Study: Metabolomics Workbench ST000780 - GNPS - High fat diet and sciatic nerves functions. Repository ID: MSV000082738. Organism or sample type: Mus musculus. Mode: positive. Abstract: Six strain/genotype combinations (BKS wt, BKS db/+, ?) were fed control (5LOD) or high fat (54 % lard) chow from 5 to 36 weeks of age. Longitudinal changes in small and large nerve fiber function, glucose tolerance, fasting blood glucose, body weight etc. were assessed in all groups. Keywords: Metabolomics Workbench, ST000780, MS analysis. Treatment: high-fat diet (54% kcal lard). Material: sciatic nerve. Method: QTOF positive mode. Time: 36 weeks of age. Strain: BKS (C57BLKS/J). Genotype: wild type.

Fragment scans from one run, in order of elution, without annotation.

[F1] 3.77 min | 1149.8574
Strong: 791.5443
Weak: 755.5682 1149.8466 681.5284 663.5189 415.2684 433.2363 397.2628 323.2261

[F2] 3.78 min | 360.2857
Strong: 342.3092
Weak: 268.2720 286.2829 57.0730 71.0877 95.0868 267.2690 85.1029 81.0716 96.0900 250.2618 109.1030 123.1177 97.1030

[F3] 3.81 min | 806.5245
Strong: 806.5227 448.2144
Weak: 770.5444 181.9539 752.5304 338.2020 341.3058 789.5403 412.2356 696.5090 381.3004 678.4905 413.3268 184.0731

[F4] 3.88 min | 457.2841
Strong: 323.2262 457.2832
Weak: 397.2626 341.2371 396.9900

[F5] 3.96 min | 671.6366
Strong: 336.3252 671.6452 319.2983
Weak: 301.2858 636.0126 195.0384 336.2403 441.9807 254.2478 654.2893 654.3785 240.2302 226.2130 221.2288

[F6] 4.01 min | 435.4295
Strong: 100.1139 435.4312
Weak: 314.9873 375.2761 195.0327 83.0863 400.3377 323.2340 55.0620 374.9902 417.3424 375.0753 326.3209 133.0885

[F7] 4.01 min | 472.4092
Strong: 472.4106 59.0624
Weak: 338.1979 413.2585 454.2462 205.9958 100.1098 412.2390 437.2404 356.2101 195.0326 149.0227 341.3140 315.2392

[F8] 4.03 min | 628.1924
Strong: 371.1011 355.0711 628.1934 445.1201 223.0634
Weak: 266.9989 281.0537 341.0182 429.0887 297.0869 207.0326 593.1547 611.1691 285.0097

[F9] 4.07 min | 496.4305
Strong: 496.4328
Weak: 283.1748 479.3924 408.4257 133.0879 89.0604 478.3326 177.1157 408.4134 184.0721 85.0308 377.0671 479.4996 104.1244

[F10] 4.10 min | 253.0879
Strong: 195.0363 116.9685 59.0630
Weak: 253.0900 134.9792 88.9379 114.9525 152.9890

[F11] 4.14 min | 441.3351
Strong: 441.3342
Weak: 383.3092 304.2939 424.3307 303.2937 382.3012 354.3409 364.2056 354.3283 380.9665 88.0775 82.9552 195.0383 260.9630

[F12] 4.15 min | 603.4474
Strong: 603.4521 415.3365
Weak: 545.3939 59.0633 527.3908 483.3362 423.3145 544.3401 377.3029 341.3164 543.3651 338.3206 149.0751 398.3678

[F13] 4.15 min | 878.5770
Strong: 878.5720
Weak: 527.3022 693.3637 637.2928 675.3444 471.2379 415.1740 749.4241 731.4059 787.4688 749.4532 563.2262 619.2587 675.3809

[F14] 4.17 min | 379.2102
Strong: 280.0953 214.9527 258.9480 256.9627 279.0930 279.1009 149.0292
Weak: 250.0952 362.3187 174.1313 304.8976 275.0167 149.0185 318.9664

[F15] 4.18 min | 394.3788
Strong: 59.0635 394.3786 232.9810
Weak: 377.2695 377.3124 150.0286 149.0230 195.1193 292.9987 100.1093 151.0329 293.0178 295.2277 377.3324

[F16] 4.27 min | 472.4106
Strong: 472.4115 59.0628 352.2583 100.1135
Weak: 338.2460 413.2656 412.2786 337.2448 455.2469 454.2537 414.2802 195.0305 338.2088 149.0218

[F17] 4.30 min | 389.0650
Strong: 195.0360 116.9682
Weak: 371.0544 389.0653 134.9779 152.9895 329.0074

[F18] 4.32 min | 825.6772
Strong: 541.3934 825.6765 808.6487
Weak: 233.1749 175.1321 117.0897 291.2178 367.2631 407.3037 765.4727

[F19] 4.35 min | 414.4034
Strong: 59.0629 414.4073
Weak: 294.0053 232.9836 293.0055 397.3047 233.9841 302.1460 100.1132 250.9974 397.3474 397.3586 234.0030 148.8860

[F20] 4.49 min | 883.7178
Strong: 599.4349 883.7161 866.6927
Weak: 175.1318 233.1749 291.2143 117.0919 349.2560 59.0518 465.3339 541.3970

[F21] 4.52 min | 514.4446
Strong: 100.1143
Weak: 479.3620 324.2343 83.0863 415.2112 413.2695 155.0567 55.0602 113.0579

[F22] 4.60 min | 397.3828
Strong: 59.0631 338.3409
Weak: 60.0653 321.3161 303.3028 149.0240 339.3468 83.0875 97.1008 149.1307 57.0728 97.0655 114.0906 128.1081

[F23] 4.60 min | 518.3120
Strong: 518.3116 360.3206
Weak: 180.9781 458.2966 324.2285 100.1153 83.0936

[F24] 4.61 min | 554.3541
Strong: 217.0178
Weak: 554.3495 360.3188 436.3101 371.1014 355.0709 223.0670

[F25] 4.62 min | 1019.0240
Strong: 344.3495 681.6820
Weak: 1019.0117 343.3488

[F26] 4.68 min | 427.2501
Strong: 427.2508
Weak: 179.0010 164.9860 247.0636 194.9964 261.0776 180.9805 329.1455 88.0772 263.0591 265.0753 345.1740 219.0327 324.3265

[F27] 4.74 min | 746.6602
Strong: 409.3289 360.3239
Weak: 746.6576

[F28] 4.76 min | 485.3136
Strong: 351.2585 485.3160
Weak: 369.2687 425.2912 425.3311 425.3210 85.0304 191.0278 86.0340

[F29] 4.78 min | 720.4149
Strong: 720.4122
Weak: 100.1136 621.3079 83.0877 718.0949 605.5426 565.2479 509.1856

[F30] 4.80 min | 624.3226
Strong: 624.3171
Weak: 512.1946 568.2592 511.1877 456.1306 455.1324 567.2504 223.0521 338.1875 224.0564 281.1240 336.1848 510.1888 337.1815
